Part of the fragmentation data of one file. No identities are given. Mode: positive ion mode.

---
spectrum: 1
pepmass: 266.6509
masses: [70.066, 72.081, 84.045, 84.082, 84.960, 86.097, 95.061, 110.072, 130.051, 134.097, 136.065, 140.003, 152.058, 167.998]
heights: [43.24, 30.59, 100.00, 52.10, 22.72, 14.28, 25.29, 33.37, 45.02, 53.81, 12.92, 9.63, 14.50, 21.11]

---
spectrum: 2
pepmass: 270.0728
masses: [56.050, 83.061, 84.045, 84.960, 86.097, 102.056, 110.072, 119.073, 124.088, 130.051, 140.003, 152.058, 156.078, 167.998]
heights: [7.64, 7.69, 100.00, 22.72, 14.28, 4.37, 33.37, 7.86, 7.81, 45.02, 9.63, 14.50, 8.00, 21.11]

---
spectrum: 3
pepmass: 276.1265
masses: [70.066, 72.081, 84.045, 86.097, 95.061, 97.029, 110.072, 119.073, 129.103, 130.051, 134.097, 136.065, 152.058, 156.078]
heights: [27.39, 19.37, 100.00, 9.05, 16.02, 5.46, 21.14, 4.98, 5.39, 28.52, 34.08, 8.18, 9.19, 5.07]

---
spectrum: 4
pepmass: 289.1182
masses: [70.066, 72.081, 84.045, 84.082, 86.097, 95.061, 97.029, 110.072, 129.103, 130.051, 134.097, 140.003, 152.058, 167.998]
heights: [43.24, 30.59, 100.00, 52.10, 14.28, 25.29, 8.62, 33.37, 8.51, 45.02, 53.81, 9.63, 14.50, 21.11]

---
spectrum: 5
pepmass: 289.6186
masses: [70.066, 72.081, 84.045, 84.082, 86.097, 95.061, 97.029, 110.072, 129.103, 130.051, 134.097, 136.065, 152.058, 167.998]
heights: [43.24, 30.59, 100.00, 52.10, 14.28, 25.29, 8.62, 33.37, 8.51, 45.02, 53.81, 12.92, 14.50, 21.11]

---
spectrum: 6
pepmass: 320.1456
masses: [70.066, 72.081, 84.045, 84.082, 84.960, 86.097, 95.061, 110.072, 130.051, 134.097, 136.065, 140.003, 152.058, 167.998]
heights: [43.24, 30.59, 100.00, 52.10, 22.72, 14.28, 25.29, 33.37, 45.02, 53.81, 12.92, 9.63, 14.50, 21.11]

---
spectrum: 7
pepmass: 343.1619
masses: [70.066, 72.081, 84.045, 84.082, 84.960, 86.097, 95.061, 110.072, 130.051, 134.097, 136.065, 140.003, 152.058, 167.998]
heights: [43.24, 30.59, 100.00, 52.10, 22.72, 14.28, 25.29, 33.37, 45.02, 53.81, 12.92, 9.63, 14.50, 21.11]

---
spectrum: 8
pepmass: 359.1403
masses: [70.066, 72.081, 84.045, 86.097, 95.061, 97.029, 110.072, 129.103, 130.051, 134.097, 136.065, 140.003, 152.058, 167.998]
heights: [28.42, 20.12, 100.00, 9.39, 16.63, 5.67, 21.95, 5.59, 29.59, 35.40, 8.49, 6.33, 9.54, 13.88]

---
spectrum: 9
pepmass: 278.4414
masses: [66.020, 68.983, 70.066, 72.082, 84.045, 84.081, 84.960, 102.129, 110.072, 129.104, 155.902, 185.913, 203.905, 229.906]
heights: [6.27, 15.31, 6.71, 1.17, 1.55, 28.59, 100.00, 1.14, 3.14, 1.86, 16.27, 7.01, 2.37, 12.59]

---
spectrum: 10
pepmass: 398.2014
masses: [70.066, 72.081, 84.045, 84.082, 84.960, 86.097, 95.061, 110.072, 130.051, 134.097, 136.065, 140.003, 152.058, 167.998]
heights: [43.24, 30.59, 100.00, 52.10, 22.72, 14.28, 25.29, 33.37, 45.02, 53.81, 12.92, 9.63, 14.50, 21.11]

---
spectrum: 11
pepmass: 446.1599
masses: [70.066, 72.081, 84.045, 84.082, 86.097, 95.061, 97.029, 110.072, 129.103, 130.051, 134.097, 136.065, 152.058, 167.998]
heights: [43.24, 30.59, 100.00, 52.10, 14.28, 25.29, 8.62, 33.37, 8.51, 45.02, 53.81, 12.92, 14.50, 21.11]

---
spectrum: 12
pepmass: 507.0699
masses: [70.066, 72.081, 84.045, 84.082, 84.960, 86.097, 95.061, 110.072, 130.051, 134.097, 136.065, 140.003, 152.058, 167.998]
heights: [43.24, 30.59, 100.00, 52.10, 22.72, 14.28, 25.29, 33.37, 45.02, 53.81, 12.92, 9.63, 14.50, 21.11]

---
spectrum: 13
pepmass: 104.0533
masses: [56.050, 70.066, 72.081, 82.054, 83.061, 84.045, 84.082, 85.046, 86.097, 89.061, 95.061, 97.029, 100.992, 102.056]
heights: [3.75, 38.18, 25.20, 3.93, 7.46, 100.00, 47.14, 2.68, 15.08, 4.53, 22.35, 7.39, 3.20, 4.07]

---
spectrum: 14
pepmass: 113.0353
masses: [56.050, 70.066, 72.081, 82.054, 83.061, 84.045, 84.082, 86.097, 89.061, 95.061, 97.029, 100.992, 102.056, 110.072]
heights: [3.75, 38.18, 25.20, 3.93, 7.46, 100.00, 47.14, 15.08, 4.53, 22.35, 7.39, 3.20, 4.07, 30.57]

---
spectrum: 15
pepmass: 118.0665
masses: [56.050, 56.965, 68.051, 70.066, 72.081, 83.061, 84.082, 85.031, 85.046, 95.061, 97.029, 100.992, 102.056, 110.072]
heights: [7.97, 5.39, 4.84, 81.01, 53.42, 15.83, 100.00, 8.70, 5.69, 47.44, 15.67, 6.80, 8.64, 64.84]

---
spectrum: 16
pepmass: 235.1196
masses: [70.066, 72.081, 83.061, 84.045, 84.082, 95.061, 97.029, 110.072, 129.103, 130.051, 134.097, 140.003, 152.058, 167.998]
heights: [38.18, 25.20, 7.46, 100.00, 47.14, 22.35, 7.39, 30.57, 7.43, 44.95, 45.48, 10.78, 14.17, 22.96]

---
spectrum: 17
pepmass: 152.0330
masses: [56.050, 57.071, 70.066, 72.081, 83.061, 84.045, 84.082, 95.061, 110.072, 119.073, 124.087, 129.103, 130.051, 140.003]
heights: [5.95, 3.77, 31.93, 18.59, 5.29, 100.00, 38.65, 14.58, 24.96, 4.98, 4.34, 4.70, 43.60, 13.09]

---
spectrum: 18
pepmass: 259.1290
masses: [70.066, 84.045, 84.082, 84.960, 86.097, 95.061, 110.072, 129.103, 130.051, 134.097, 136.065, 140.003, 152.058, 167.998]
heights: [38.18, 100.00, 47.14, 23.43, 15.08, 22.35, 30.57, 7.64, 44.95, 45.48, 11.13, 10.78, 14.17, 22.96]

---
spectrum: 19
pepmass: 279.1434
masses: [57.071, 66.020, 68.983, 70.066, 84.045, 84.081, 84.960, 89.061, 110.072, 129.104, 155.902, 185.913, 203.905, 229.906]
heights: [1.49, 6.27, 15.31, 6.71, 1.55, 28.59, 100.00, 3.09, 3.14, 1.86, 16.27, 7.01, 2.37, 12.59]

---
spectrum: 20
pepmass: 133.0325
masses: [70.066, 72.081, 83.061, 84.045, 84.082, 86.097, 89.061, 95.061, 97.029, 110.072, 119.073, 124.087, 129.103, 130.051]
heights: [38.18, 25.20, 7.46, 100.00, 47.14, 15.08, 4.53, 22.35, 7.39, 30.57, 7.24, 6.77, 6.21, 44.95]

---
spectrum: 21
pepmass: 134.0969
masses: [70.066, 72.081, 83.061, 84.045, 84.082, 86.097, 95.061, 97.029, 110.072, 119.073, 124.087, 129.103, 130.051, 134.097]
heights: [38.18, 25.20, 7.46, 100.00, 47.14, 15.08, 22.35, 7.39, 30.57, 7.24, 6.77, 6.21, 44.95, 45.48]

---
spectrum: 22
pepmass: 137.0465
masses: [70.066, 72.081, 83.061, 84.045, 84.082, 86.097, 95.061, 97.029, 110.072, 119.073, 124.087, 129.103, 130.051, 134.097]
heights: [38.18, 25.20, 7.46, 100.00, 47.14, 15.08, 22.35, 7.39, 30.57, 7.24, 6.77, 6.21, 44.95, 45.48]

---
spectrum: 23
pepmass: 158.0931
masses: [70.066, 72.081, 83.061, 84.045, 84.082, 86.097, 95.061, 97.029, 110.072, 119.073, 130.051, 134.097, 140.003, 152.058]
heights: [38.18, 25.20, 7.46, 100.00, 47.14, 15.08, 22.35, 7.39, 30.57, 7.24, 44.95, 45.48, 10.78, 14.17]

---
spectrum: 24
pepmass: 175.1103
masses: [70.066, 72.081, 83.061, 84.045, 84.082, 86.097, 95.061, 110.072, 130.051, 134.097, 136.065, 140.003, 152.058, 167.998]
heights: [38.18, 25.20, 7.46, 100.00, 47.14, 15.08, 22.35, 30.57, 44.95, 45.48, 11.13, 10.78, 14.17, 22.96]

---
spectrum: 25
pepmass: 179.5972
masses: [70.066, 83.061, 84.045, 84.082, 84.960, 86.097, 95.061, 110.072, 119.073, 130.051, 134.097, 140.003, 152.058, 167.998]
heights: [38.18, 7.46, 100.00, 47.14, 23.43, 15.08, 22.35, 30.57, 7.24, 44.95, 45.48, 10.78, 14.17, 22.96]

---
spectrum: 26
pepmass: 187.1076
masses: [70.066, 72.081, 83.061, 84.045, 84.082, 86.097, 95.061, 110.072, 130.051, 134.097, 136.065, 140.003, 152.058, 167.998]
heights: [38.18, 25.20, 7.46, 100.00, 47.14, 15.08, 22.35, 30.57, 44.95, 45.48, 11.13, 10.78, 14.17, 22.96]

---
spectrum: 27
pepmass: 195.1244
masses: [70.066, 72.081, 83.061, 84.045, 84.082, 95.061, 97.029, 110.072, 119.073, 130.051, 134.097, 140.003, 152.058, 167.998]
heights: [38.18, 25.20, 7.46, 100.00, 47.14, 22.35, 7.39, 30.57, 7.24, 44.95, 45.48, 10.78, 14.17, 22.96]

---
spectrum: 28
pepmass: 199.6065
masses: [70.066, 83.061, 84.045, 84.082, 86.097, 95.061, 110.072, 129.103, 130.051, 134.097, 136.065, 140.003, 152.058, 167.998]
heights: [38.18, 7.46, 100.00, 47.14, 15.08, 22.35, 30.57, 7.43, 44.95, 45.48, 11.13, 10.78, 14.17, 22.96]

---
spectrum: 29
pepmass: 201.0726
masses: [70.066, 72.081, 84.045, 84.082, 84.960, 86.097, 95.061, 110.072, 130.051, 134.097, 136.065, 140.003, 152.058, 167.998]
heights: [38.18, 25.20, 100.00, 47.14, 23.43, 15.08, 22.35, 30.57, 44.95, 45.48, 11.13, 10.78, 14.17, 22.96]

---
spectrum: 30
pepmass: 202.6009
masses: [70.066, 72.081, 83.061, 84.045, 84.082, 86.097, 95.061, 97.029, 110.072, 130.051, 134.097, 140.003, 152.058, 167.998]
heights: [38.18, 25.20, 7.46, 100.00, 47.14, 15.08, 22.35, 7.39, 30.57, 44.95, 45.48, 10.78, 14.17, 22.96]
